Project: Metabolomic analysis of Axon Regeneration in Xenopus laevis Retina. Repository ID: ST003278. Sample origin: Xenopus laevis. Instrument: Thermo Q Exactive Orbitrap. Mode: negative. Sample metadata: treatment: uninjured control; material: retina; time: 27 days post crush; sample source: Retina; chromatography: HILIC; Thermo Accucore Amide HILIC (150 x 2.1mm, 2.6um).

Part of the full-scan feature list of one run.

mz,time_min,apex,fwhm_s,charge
200.1188,0.10,4.1e4,7,-
129.9747,0.10,3.7e4,6,-
170.8700,0.10,3.4e4,5,-
259.8163,0.10,2.6e4,8,-
383.1573,0.10,2.3e4,7,-
246.8048,0.10,2.1e4,4,-
256.0495,0.10,2.1e4,8,-
227.7933,0.10,2.1e4,5,-
314.1124,0.10,1.6e4,7,-
87.7110,0.10,1.5e4,9,-
87.7101,0.10,1.3e4,7,-
200.8050,0.12,1.5e4,5,-
162.8381,0.13,1.3e5,4,-
255.8221,0.26,1.9e5,3,-
193.8150,0.26,1.7e5,4,-
157.8715,0.26,1.7e5,4,-
257.8192,0.26,1.6e5,4,-
187.8604,0.26,1.5e5,4,-
92.0058,0.26,1.3e5,6,-
138.8591,0.26,1.3e5,5,-
137.0081,0.26,1.1e5,4,-
381.1603,0.26,9.9e4,5,1
157.8704,0.26,9.8e4,7,-
189.8575,0.26,9.5e4,5,-
305.9633,0.26,7.7e4,4,-
186.1030,0.26,7.2e4,4,-
439.6843,0.26,7.0e4,3,-
307.9609,0.26,7.0e4,4,-
259.8163,0.26,6.6e4,4,-
421.2270,0.26,6.5e4,25,1
214.1346,0.26,6.4e4,4,1
441.6813,0.26,6.4e4,4,-
107.9926,0.26,6.0e4,4,-
93.0067,0.26,5.6e4,7,-
128.9585,0.26,5.4e4,5,-
180.8990,0.26,5.3e4,5,-
148.0064,0.26,5.0e4,5,-
158.8458,0.26,4.9e4,4,-
123.9010,0.26,4.7e4,5,-
256.0495,0.26,4.7e4,3,-
129.9747,0.26,4.7e4,6,-
142.8956,0.26,4.2e4,4,-
173.0843,0.26,4.1e4,4,-
443.6784,0.26,3.9e4,3,-
218.8168,0.26,3.5e4,4,-
119.9459,0.26,3.4e4,3,-
178.8149,0.26,3.2e4,3,-
138.0046,0.26,2.9e4,5,-
82.9528,0.26,2.7e4,7,-
170.9434,0.26,2.7e4,5,-
220.8140,0.26,2.6e4,25,-
437.6878,0.26,2.5e4,4,-
231.0708,0.26,2.4e4,4,-
298.9431,0.26,2.3e4,5,-
182.8960,0.26,2.3e4,7,-
316.9480,0.26,2.2e4,8,-
144.8927,0.26,2.2e4,4,-
166.8324,0.26,2.1e4,5,-
467.7155,0.26,2.1e4,8,-
309.9584,0.26,2.1e4,4,-
176.8166,0.26,2.1e4,7,-
250.1116,0.26,2.1e4,5,-
92.9268,0.26,2.1e4,5,-
300.0968,0.26,2.0e4,3,-
152.9245,0.26,1.9e4,7,-
196.9464,0.26,1.8e4,4,-
98.9056,0.26,1.8e4,7,-
222.0800,0.26,1.8e4,5,-
125.8980,0.26,1.7e4,6,-
146.9650,0.26,1.7e4,5,-
384.9356,0.26,1.7e4,6,-
345.1835,0.26,1.7e4,5,-
232.1089,0.26,1.6e4,6,-
445.6755,0.26,1.5e4,5,-
206.0124,0.26,1.5e4,6,-
179.9020,0.26,1.4e4,6,-
241.7577,0.26,1.4e4,7,-
186.0013,0.26,1.4e4,7,-
169.8732,0.26,1.3e4,7,-
214.8796,0.26,1.3e4,6,-
192.9283,0.26,1.3e4,7,-
249.0993,0.26,1.2e4,5,-
471.7096,0.26,1.2e4,5,-
173.8283,0.26,1.2e4,5,-
248.8870,0.26,1.2e4,7,-
258.8191,0.26,1.1e4,7,-
260.1405,0.26,1.1e4,5,-
224.0772,0.26,1.1e4,7,-
146.8910,0.26,1.1e4,5,-
246.1248,0.26,1.1e4,6,-
239.7602,0.26,9.8e3,12,-
117.0182,0.26,9.7e3,5,-
128.9319,0.26,9.0e3,5,-
154.9228,0.26,8.9e3,6,-
258.9160,0.26,8.4e3,7,-
256.8220,0.26,8.1e3,5,-
222.8110,0.26,8.1e3,16,-
165.0004,0.27,2.5e5,4,1
158.9902,0.27,2.4e5,5,-
162.9815,0.27,1.6e5,4,-
